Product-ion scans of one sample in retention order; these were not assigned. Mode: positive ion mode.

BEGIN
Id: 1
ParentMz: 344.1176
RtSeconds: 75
Peak m/z	norm. int.
105.0326	17
163.0745	100
164.0813	17
165.0810	5
193.0295	3
194.0384	7
204.0202	4
207.0108	3
221.0590	6
225.0584	4
237.0577	60
238.0633	11
326.1079	18
327.1049	3
END

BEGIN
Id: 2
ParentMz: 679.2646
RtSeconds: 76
Peak m/z	norm. int.
337.1046	64
338.1087	9
365.0665	2
365.1361	100
366.1351	17
367.1443	3
END

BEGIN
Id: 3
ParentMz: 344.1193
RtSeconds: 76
Peak m/z	norm. int.
105.0331	17
163.0742	100
164.0795	8
196.0340	4
196.0585	5
204.0223	5
205.0274	4
205.0860	8
207.0090	4
237.0593	61
238.0583	16
239.0665	5
314.0920	5
326.1154	4
END

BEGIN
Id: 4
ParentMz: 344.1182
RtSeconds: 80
Peak m/z	norm. int.
105.0341	21
163.0755	100
164.0783	9
181.0463	4
189.0511	4
193.0328	4
205.0859	4
207.0999	9
221.0315	4
222.0302	4
237.0563	42
238.0622	9
239.0560	4
344.1169	4
END

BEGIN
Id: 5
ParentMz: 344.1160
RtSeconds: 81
Peak m/z	norm. int.
105.0333	29
163.0747	100
164.0797	6
179.0151	6
191.0747	4
194.0375	13
205.0855	4
207.0093	5
207.0945	4
222.0347	9
225.0618	8
237.0583	66
314.1064	4
326.1037	9
END

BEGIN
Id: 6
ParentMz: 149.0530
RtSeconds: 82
Peak m/z	norm. int.
84.9590	6
105.0308	100
106.0364	8
135.0548	6
138.0496	9
END

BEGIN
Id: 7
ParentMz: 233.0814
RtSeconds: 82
Peak m/z	norm. int.
77.0374	24
105.0299	100
146.0479	32
158.0351	30
164.0234	40
178.0698	27
180.0088	28
186.0929	24
188.0705	46
188.2073	43
189.0686	25
197.0149	93
203.1270	38
218.0712	69
END

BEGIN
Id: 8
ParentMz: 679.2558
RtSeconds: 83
Peak m/z	norm. int.
288.9866	4
337.0716	8
337.1054	63
338.1091	12
365.1361	100
365.2857	3
366.1379	37
367.3099	3
377.9414	3
403.9874	3
441.4868	3
502.9479	3
612.7721	3
635.7586	3
END

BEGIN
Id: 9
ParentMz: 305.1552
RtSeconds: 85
Peak m/z	norm. int.
111.0816	9
191.0384	10
201.0515	10
201.1543	11
208.8540	10
209.1250	13
216.9002	11
225.1077	11
282.0547	9
283.0307	16
284.2073	9
297.9554	11
303.1471	11
305.1579	100
END

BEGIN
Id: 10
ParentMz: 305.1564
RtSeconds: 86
Peak m/z	norm. int.
74.9835	8
99.0683	9
135.1134	9
181.0326	9
181.1952	11
192.0279	11
202.1501	18
206.0260	11
219.9260	8
257.0703	10
260.8839	8
266.8712	9
303.1346	18
305.1580	100
END

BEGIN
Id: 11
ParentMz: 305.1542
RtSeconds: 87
Peak m/z	norm. int.
89.0248	64
138.0649	70
142.9984	87
145.0879	100
146.0924	68
202.1378	66
206.1484	55
210.0338	74
226.0072	60
233.9907	55
236.0031	79
239.0802	55
258.0479	55
298.1467	66
END

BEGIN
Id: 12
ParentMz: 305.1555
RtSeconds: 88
Peak m/z	norm. int.
100.1095	7
105.0343	8
149.0805	6
183.1219	11
191.0944	7
201.0189	6
213.0758	6
232.2896	11
247.0714	6
253.0176	15
264.0137	9
303.1326	9
303.1556	7
305.1569	100
END

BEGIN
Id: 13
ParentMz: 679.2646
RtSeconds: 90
Peak m/z	norm. int.
230.0436	2
337.1048	50
338.1101	6
340.1184	2
365.0392	3
365.1338	100
365.2659	2
366.1404	21
367.1517	4
368.1524	2
579.4796	2
END

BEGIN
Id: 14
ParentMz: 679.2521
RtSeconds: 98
Peak m/z	norm. int.
108.9188	4
223.0620	2
279.8981	3
320.9566	2
337.1020	78
338.1071	8
339.1139	6
365.1357	100
366.1375	24
367.1455	5
508.0366	3
517.2323	3
548.9510	5
560.1238	2
END

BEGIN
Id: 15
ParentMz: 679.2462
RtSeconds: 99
Peak m/z	norm. int.
337.0661	4
337.1045	68
338.1096	15
365.0868	5
365.1351	100
366.0911	5
366.1358	20
367.0630	3
367.1461	5
385.1336	3
407.0596	3
425.0470	3
431.0203	3
572.1414	3
END

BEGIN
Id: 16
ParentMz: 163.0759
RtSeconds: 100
Peak m/z	norm. int.
85.0266	6
100.1134	9
105.0307	60
106.0312	6
107.0507	11
114.9711	6
116.0422	7
139.1138	9
139.9806	9
144.0453	20
144.1358	5
151.0197	5
163.0724	100
END

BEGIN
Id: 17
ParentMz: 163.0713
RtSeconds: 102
Peak m/z	norm. int.
91.0553	11
105.0307	100
117.0508	11
119.0489	13
134.0572	11
148.0350	15
END

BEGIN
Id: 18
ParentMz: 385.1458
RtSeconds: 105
Peak m/z	norm. int.
179.0176	18
181.0853	95
194.0411	28
196.0542	9
205.0857	12
206.0869	11
207.1097	9
212.0524	10
225.0570	24
237.0562	100
238.0605	9
314.1041	19
326.1039	47
385.1450	68
END

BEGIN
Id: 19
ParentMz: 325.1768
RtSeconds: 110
Peak m/z	norm. int.
173.0585	5
184.0970	5
189.0973	7
207.1104	18
208.1162	6
210.0553	5
234.1009	5
236.1150	6
247.2434	5
262.1142	5
280.1671	6
303.9493	6
323.1506	7
325.1747	100
END

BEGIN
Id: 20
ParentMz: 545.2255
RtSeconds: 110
Peak m/z	norm. int.
158.0927	31
188.0677	8
214.0828	11
231.1129	40
232.1138	7
233.0552	7
233.0784	18
233.1183	9
337.1063	100
338.1042	17
371.0874	7
388.0672	6
404.1297	6
543.2429	7
END

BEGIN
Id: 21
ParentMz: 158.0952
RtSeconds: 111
Peak m/z	norm. int.
78.9970	5
84.0784	6
98.0643	5
102.9338	6
105.0332	7
106.9931	10
112.0851	4
115.0541	6
115.9702	6
125.0009	20
143.0742	21
144.0392	5
156.0741	5
158.0946	100
END

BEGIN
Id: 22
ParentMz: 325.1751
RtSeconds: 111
Peak m/z	norm. int.
120.0656	5
145.0795	11
147.0721	6
152.0716	9
167.0678	7
175.0739	7
196.1049	8
207.1126	31
208.0276	6
221.0722	5
237.0617	11
296.0273	6
303.0757	7
325.1757	100
END

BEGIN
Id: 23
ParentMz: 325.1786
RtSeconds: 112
Peak m/z	norm. int.
83.0829	10
105.0301	12
152.0837	11
171.0940	9
182.0510	9
185.0066	9
189.0996	16
193.0618	9
206.0349	10
207.1136	45
208.1189	11
243.1199	11
288.1126	9
325.1771	100
END

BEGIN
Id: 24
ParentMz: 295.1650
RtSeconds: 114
Peak m/z	norm. int.
85.0630	5
101.0616	7
126.0509	5
136.0768	10
146.0576	8
160.9952	7
170.0582	5
195.0930	9
195.1141	8
215.0260	11
221.0853	5
265.8493	8
293.1552	6
295.1681	100
END

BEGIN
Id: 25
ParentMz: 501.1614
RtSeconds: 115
Peak m/z	norm. int.
127.0380	11
172.1342	12
185.0806	11
267.0488	12
268.1879	11
313.0966	11
327.0851	12
348.1105	12
351.0961	11
428.4884	11
482.2683	12
484.1786	12
499.1533	17
501.1576	100
END

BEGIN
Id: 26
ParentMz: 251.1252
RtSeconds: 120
Peak m/z	norm. int.
86.0957	7
133.0858	7
147.0871	6
152.1025	6
152.1788	10
154.0581	9
165.0949	7
166.0111	6
188.0969	10
204.0926	7
208.9801	6
219.1075	7
228.0251	8
251.1247	100
END

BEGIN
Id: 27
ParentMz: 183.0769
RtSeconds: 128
Peak m/z	norm. int.
97.0705	12
97.9695	27
113.9636	26
126.9699	9
131.8690	13
131.9755	24
141.9571	27
143.9034	11
159.9693	45
161.0199	12
161.0664	32
178.9848	9
181.0265	10
183.0750	100
END

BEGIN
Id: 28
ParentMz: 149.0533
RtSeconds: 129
Peak m/z	norm. int.
91.0513	7
102.9661	6
105.0310	100
106.0365	16
132.0769	8
147.0685	9
END

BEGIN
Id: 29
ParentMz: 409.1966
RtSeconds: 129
Peak m/z	norm. int.
98.0693	10
118.0720	9
150.0607	7
160.0795	8
168.0956	8
183.0646	8
211.0646	7
291.0818	8
301.0549	9
351.1215	10
365.1465	10
391.1932	45
407.2261	12
409.2023	100
END

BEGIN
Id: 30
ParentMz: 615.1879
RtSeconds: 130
Peak m/z	norm. int.
179.0810	8
179.0990	7
235.0339	9
299.1423	7
301.0734	17
305.1338	7
311.0910	7
316.0676	10
337.1034	100
338.1065	49
339.1092	11
356.0807	7
419.7167	7
457.0921	8
END

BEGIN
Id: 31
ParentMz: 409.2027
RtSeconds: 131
Peak m/z	norm. int.
102.0583	6
192.0813	5
201.0325	7
209.0796	8
234.0257	6
265.1465	6
267.1813	6
269.1371	6
328.0960	6
339.2297	6
365.1496	6
391.1980	35
407.1414	12
409.2031	100
END

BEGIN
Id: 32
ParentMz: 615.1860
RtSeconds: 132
Peak m/z	norm. int.
216.0642	3
227.0023	3
230.0876	3
231.0067	3
292.0493	3
298.0981	3
301.0441	4
301.0703	13
321.0644	3
337.1048	100
338.1071	20
339.9781	3
365.1427	3
407.0656	3
END

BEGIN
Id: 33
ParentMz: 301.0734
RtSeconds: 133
Peak m/z	norm. int.
123.1174	9
142.0873	11
148.0380	10
153.1010	9
179.1402	10
193.1314	11
215.0167	10
244.0604	12
258.1364	12
283.1049	10
299.1032	10
299.1427	17
299.1761	15
301.0712	100
END

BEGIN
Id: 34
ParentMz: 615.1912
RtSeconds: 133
Peak m/z	norm. int.
179.1028	2
197.0476	2
201.0909	3
269.0957	2
285.0698	3
299.1473	2
301.0707	12
302.0621	2
337.1021	100
338.1046	14
339.1222	3
371.0740	2
520.0457	2
612.3130	3
END

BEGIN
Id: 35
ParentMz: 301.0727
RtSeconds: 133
Peak m/z	norm. int.
90.0630	7
119.0519	6
123.1143	6
134.0827	5
139.1219	6
167.0468	6
177.0851	7
181.0629	8
192.8720	9
193.1518	7
230.0485	7
244.1483	10
254.1340	6
301.0710	100
END

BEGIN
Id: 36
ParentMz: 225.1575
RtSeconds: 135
Peak m/z	norm. int.
113.9572	5
123.0938	6
127.0325	6
131.9840	9
154.0590	6
167.0833	6
170.0325	6
179.1530	10
182.9517	6
207.1487	54
208.1431	8
209.0850	6
213.0440	5
225.1595	100
END

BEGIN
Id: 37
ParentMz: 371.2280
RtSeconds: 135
Peak m/z	norm. int.
89.0579	79
90.0643	21
133.0830	100
134.0433	11
164.0675	11
177.1134	37
217.0726	12
221.1391	20
239.0448	13
277.0602	15
282.0738	10
349.1595	11
369.0633	10
371.2301	50
END

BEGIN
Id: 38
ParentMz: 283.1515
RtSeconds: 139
Peak m/z	norm. int.
105.0327	9
127.0824	6
138.0846	5
153.1254	6
171.8810	8
201.0832	5
215.0258	6
223.0841	6
243.1506	5
262.0719	6
265.1350	7
270.0784	8
281.1189	6
283.1522	100
END

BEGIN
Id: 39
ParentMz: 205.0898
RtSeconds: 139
Peak m/z	norm. int.
113.9937	9
131.0506	8
136.9336	9
139.0527	10
145.0123	13
161.0622	11
161.9714	9
169.1205	23
170.1297	9
181.0409	13
183.0721	17
185.0802	13
195.0515	10
205.0905	100
END

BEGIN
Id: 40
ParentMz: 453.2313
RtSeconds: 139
Peak m/z	norm. int.
151.0385	6
166.9813	9
177.1068	7
207.0476	6
317.0465	7
348.0778	7
371.1122	9
409.1703	6
410.6926	7
435.2169	33
451.0409	8
451.2164	10
451.2674	9
453.2304	100
END

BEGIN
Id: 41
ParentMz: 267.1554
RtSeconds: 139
Peak m/z	norm. int.
100.0434	8
109.0593	9
110.0715	8
160.9996	12
185.0717	9
192.0743	8
199.9772	9
209.1126	11
230.7793	10
250.8067	8
251.1743	12
254.1276	10
265.1431	10
267.1541	100
END

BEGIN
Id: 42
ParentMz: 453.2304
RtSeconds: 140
Peak m/z	norm. int.
149.0543	6
181.0527	4
222.0894	4
285.1285	4
304.1148	3
336.9988	4
389.1573	4
389.2070	4
435.2116	14
436.2160	7
437.2279	3
451.1200	4
451.2104	8
453.2297	100
END

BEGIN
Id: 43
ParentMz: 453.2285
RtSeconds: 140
Peak m/z	norm. int.
96.0892	5
136.0752	6
156.9652	4
215.0208	4
221.0587	5
261.0762	4
301.1032	5
313.0590	4
348.1077	7
351.1003	4
361.1174	5
435.2243	12
451.2313	5
453.2314	100
END

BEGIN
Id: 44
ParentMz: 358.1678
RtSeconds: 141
Peak m/z	norm. int.
98.0915	10
163.0761	100
164.0694	9
188.0767	10
228.0345	9
229.0960	10
253.1203	12
282.0859	9
312.1741	8
313.1014	12
317.1367	9
319.0658	10
339.1467	16
358.1672	63
END

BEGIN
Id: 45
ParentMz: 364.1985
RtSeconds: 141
Peak m/z	norm. int.
132.0814	14
153.0553	9
172.0715	9
204.0898	12
207.0652	19
208.1068	10
305.1537	12
306.1840	11
330.1474	10
335.0403	9
336.7643	10
347.1732	11
362.1620	12
364.1982	100
END

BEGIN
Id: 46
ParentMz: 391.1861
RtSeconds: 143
Peak m/z	norm. int.
87.0418	5
102.0083	4
149.0545	5
161.0609	4
180.0936	8
198.0901	5
227.1111	4
245.1250	6
268.1169	4
273.1214	30
274.1256	5
291.1326	6
320.0940	4
391.1852	100
END

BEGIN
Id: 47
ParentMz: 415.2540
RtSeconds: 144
Peak m/z	norm. int.
89.0573	90
117.0141	16
123.1182	24
133.0854	77
149.0561	23
177.1113	70
178.1086	31
202.1053	55
216.1217	50
231.0653	18
327.2040	18
413.1838	19
413.2476	23
415.2572	100
END

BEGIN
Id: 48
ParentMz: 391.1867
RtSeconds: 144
Peak m/z	norm. int.
125.0576	9
135.0853	7
173.0694	14
190.0516	7
198.8834	6
207.0993	8
251.0408	6
273.1281	38
274.1177	8
328.1262	7
344.1567	7
374.3005	9
389.2328	15
391.1869	100
END

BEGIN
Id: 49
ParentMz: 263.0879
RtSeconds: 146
Peak m/z	norm. int.
126.1023	10
158.0607	11
164.1089	10
167.0695	12
205.0854	8
218.0404	14
222.1269	9
225.1634	8
227.1389	8
227.1643	9
228.0527	11
240.1254	12
260.9581	7
263.0909	100
END

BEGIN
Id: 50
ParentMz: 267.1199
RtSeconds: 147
Peak m/z	norm. int.
105.0362	5
107.0887	4
138.0546	3
165.1401	3
167.0745	3
176.1179	4
197.0172	8
208.0865	3
211.0293	3
223.1464	3
249.1457	4
257.1042	4
265.1330	3
267.1226	100
END

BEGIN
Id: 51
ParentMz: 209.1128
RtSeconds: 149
Peak m/z	norm. int.
89.0880	11
105.0345	15
109.0619	7
109.0855	10
113.0970	8
123.1221	9
149.0341	7
149.0594	16
151.1087	8
166.0735	8
174.1295	7
190.0539	7
191.1018	11
209.1147	100
END

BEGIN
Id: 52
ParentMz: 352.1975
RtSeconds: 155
Peak m/z	norm. int.
122.0948	16
132.0786	12
141.0707	12
143.0949	24
150.0881	33
167.0662	11
192.1113	12
216.0802	11
224.1278	11
248.1429	11
320.0935	16
323.0819	10
350.2284	21
352.1971	100
END

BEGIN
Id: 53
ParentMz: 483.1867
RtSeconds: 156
Peak m/z	norm. int.
87.0414	8
163.0742	7
205.0890	17
250.0826	6
278.0887	5
285.0096	5
310.1076	5
343.1046	7
362.1099	5
439.1895	5
463.2814	6
481.2597	100
481.4449	5
483.1914	9
END

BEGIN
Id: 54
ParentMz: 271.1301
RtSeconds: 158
Peak m/z	norm. int.
111.0437	14
123.0650	10
126.0385	15
137.0527	11
177.0867	10
195.0494	11
207.0588	13
227.1024	24
233.0741	12
243.1010	14
247.0929	9
249.1139	18
252.0861	10
271.1319	100
END

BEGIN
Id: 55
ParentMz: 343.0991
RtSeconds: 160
Peak m/z	norm. int.
105.0308	23
106.0354	4
138.0311	4
153.0539	5
163.0751	100
164.0802	14
181.0512	10
182.0870	4
186.0902	4
213.1602	4
324.1425	4
325.0887	4
341.1495	5
341.1977	8
END

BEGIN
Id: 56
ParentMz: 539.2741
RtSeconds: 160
Peak m/z	norm. int.
164.1207	7
211.1015	8
249.1108	8
292.0885	7
337.1031	29
352.1935	7
357.2269	9
415.6674	7
481.2614	14
496.3578	7
522.2043	10
536.3102	7
537.2681	9
539.2686	100
END

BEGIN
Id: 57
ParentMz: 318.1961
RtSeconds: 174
Peak m/z	norm. int.
80.0545	30
89.0586	65
133.0899	28
149.0587	85
150.0613	100
155.1008	19
165.0569	20
167.0339	62
168.1077	15
177.1124	35
196.0960	45
231.0313	15
231.0780	21
243.0686	26
END

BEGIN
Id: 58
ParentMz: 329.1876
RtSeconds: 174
Peak m/z	norm. int.
105.0326	9
133.0858	29
144.0737	11
149.0589	100
167.0411	8
212.1138	8
237.1021	12
239.1005	9
247.0819	12
293.0859	10
301.1356	16
307.1302	10
311.1345	11
327.2239	8
END

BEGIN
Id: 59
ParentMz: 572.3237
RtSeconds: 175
Peak m/z	norm. int.
233.0772	13
337.1072	18
365.1360	24
456.3370	22
467.1511	14
474.3556	100
475.3698	10
476.3572	15
493.4048	11
553.2640	9
554.2604	11
554.3163	89
555.3176	43
556.3269	16
END

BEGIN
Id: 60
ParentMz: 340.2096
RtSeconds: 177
Peak m/z	norm. int.
80.0530	15
89.0586	82
102.0668	26
124.0771	14
133.0860	74
155.0967	24
163.0756	35
175.0958	8
177.1110	42
320.1850	13
321.1848	8
338.0674	10
338.1072	100
338.1966	31
END

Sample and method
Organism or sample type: Homo sapiens
Acquired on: maXis
Preparation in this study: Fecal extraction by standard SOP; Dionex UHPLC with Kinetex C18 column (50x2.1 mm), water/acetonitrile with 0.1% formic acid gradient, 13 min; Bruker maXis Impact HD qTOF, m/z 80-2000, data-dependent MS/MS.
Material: feces
Dataset: Danone fermentation study
Tags: fecal, fermentation, fermented foods
